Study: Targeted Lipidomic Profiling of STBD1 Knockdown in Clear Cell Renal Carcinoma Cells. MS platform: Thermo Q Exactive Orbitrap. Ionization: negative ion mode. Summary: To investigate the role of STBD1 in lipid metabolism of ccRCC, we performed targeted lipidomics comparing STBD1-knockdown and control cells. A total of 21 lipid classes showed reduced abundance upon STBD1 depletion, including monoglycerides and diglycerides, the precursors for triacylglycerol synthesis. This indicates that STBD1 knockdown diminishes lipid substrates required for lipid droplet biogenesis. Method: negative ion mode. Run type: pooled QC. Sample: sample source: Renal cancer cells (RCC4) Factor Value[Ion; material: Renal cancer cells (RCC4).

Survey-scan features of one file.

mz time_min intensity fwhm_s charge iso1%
578.8696 5.63 6.5e4 14 - -
646.8566 5.63 3.7e4 34 - -
361.1636 5.63 3.5e4 11 - -
498.9152 5.63 3.2e4 16 - -
458.8627 5.63 3.1e4 13 - -
444.8914 5.63 3.1e4 13 - -
202.9392 5.63 2.7e4 11 - -
250.9815 5.63 2.7e4 9 - -
269.1551 5.63 2.3e4 13 - -
456.8621 5.63 2.2e4 11 - -
267.1968 5.63 2.1e4 13 - -
205.9878 5.63 2.0e4 14 - -
240.8706 5.63 1.9e4 14 - -
225.9600 5.63 1.9e4 13 - -
401.9259 5.63 1.9e4 25 - -
364.8779 5.63 1.8e4 21 - -
387.2391 5.63 1.6e4 24 - -
244.8977 5.63 1.6e4 21 - -
520.8595 5.63 1.5e4 19 - -
265.9508 5.63 1.5e4 21 - -
572.8525 5.66 5.6e4 19 - -
504.8650 5.66 4.8e4 32 - -
368.8898 5.66 4.8e4 22 - -
500.8533 5.66 2.7e4 11 - -
339.2332 5.66 2.7e4 27 - -
231.8711 5.66 2.1e4 13 - -
312.8853 5.66 1.6e4 25 - -
454.8503 5.66 1.6e4 5 - -
409.2056 5.68 7.7e4 8 - -
333.9385 5.68 2.7e4 13 - -
1149.6904 5.71 3.6e4 6 1 84
936.5099 5.77 1.7e4 15 - -
717.5194 5.77 1.6e4 10 - -
913.5846 5.79 8.6e4 6 1 53
951.5763 5.82 1.9e5 8 1 60
961.6051 5.82 1.4e5 8 1 62
979.5987 5.82 2.2e4 6 - -
885.4903 5.82 1.8e4 15 - -
298.8875 5.82 1.5e4 18 - -
766.5247 5.82 1.5e4 10 - -
619.3104 5.85 7.5e4 8 - -
495.3042 5.85 2.6e4 13 - -
459.3276 5.85 2.3e4 8 - -
574.8501 5.85 1.6e4 40 - -
817.5039 5.87 8.9e4 23 1 54
522.3231 5.87 4.0e4 6 - -
842.5549 5.90 1.4e4 16 - -
423.3275 5.93 1.5e4 10 - -
843.5192 5.98 4.6e4 35 1 56
805.5039 6.03 2.9e4 21 1 59
248.9840 6.03 2.8e4 54 - -
743.4878 6.09 2.3e4 21 1 65
754.5032 6.17 1.6e4 9 - -
782.8309 6.17 1.4e4 38 - -
520.3775 6.17 1.4e4 17 - -
459.3275 6.19 1.0e5 8 1 29
495.3040 6.19 4.3e4 6 - -
505.3332 6.19 2.1e4 6 - -
836.5664 6.22 2.2e4 17 1 37
888.5589 6.22 1.8e4 9 - -
769.5032 6.24 7.9e4 14 1 42
820.5718 6.24 6.8e4 9 1 53
243.9530 6.24 5.0e4 96 - -
862.5815 6.24 1.6e4 22 1 80
395.2443 6.27 3.6e4 6 - -
818.5561 6.30 1.9e4 17 - -
537.9011 6.32 1.5e4 22 - -
855.5038 6.35 4.8e4 8 1 48
846.5872 6.35 2.1e4 16 1 61
869.5348 6.38 3.1e4 22 1 67
621.4376 6.38 2.0e4 6 - -
612.4130 6.38 1.8e4 6 - -
929.4779 6.40 2.5e4 19 - -
226.9624 6.40 1.7e4 39 - -
854.8316 6.40 1.7e4 37 - -
861.4909 6.43 4.5e4 20 1 60
1167.7026 6.43 2.3e4 6 - -
997.4644 6.43 1.7e4 17 - -
279.8567 6.46 2.1e4 122 - -
831.5067 6.46 1.8e4 19 - -
803.1966 6.48 2.9e4 6 - -
949.5082 6.48 2.8e4 6 - -
758.5345 6.51 2.4e4 14 - -
1371.7848 6.53 2.5e4 6 - -
719.4874 6.56 1.7e5 14 1 44
1490.7603 6.56 1.2e5 6 1 84
955.4933 6.56 1.2e5 21 - -
1023.4811 6.56 6.4e4 21 1 70
1558.7482 6.56 5.7e4 6 - -
1091.4674 6.56 4.4e4 22 1 49
1235.9925 6.56 4.4e4 19 - -
787.4749 6.56 3.6e4 6 - -
1013.4515 6.56 2.9e4 11 - -
693.4714 6.56 2.8e4 22 - -
1234.1333 6.56 2.3e4 19 - -
918.4350 6.56 2.2e4 14 - -
1227.4422 6.56 2.1e4 22 - -
380.8730 6.56 1.8e4 33 - -
764.5240 6.56 1.8e4 27 - -
355.1586 6.56 1.6e4 82 - -
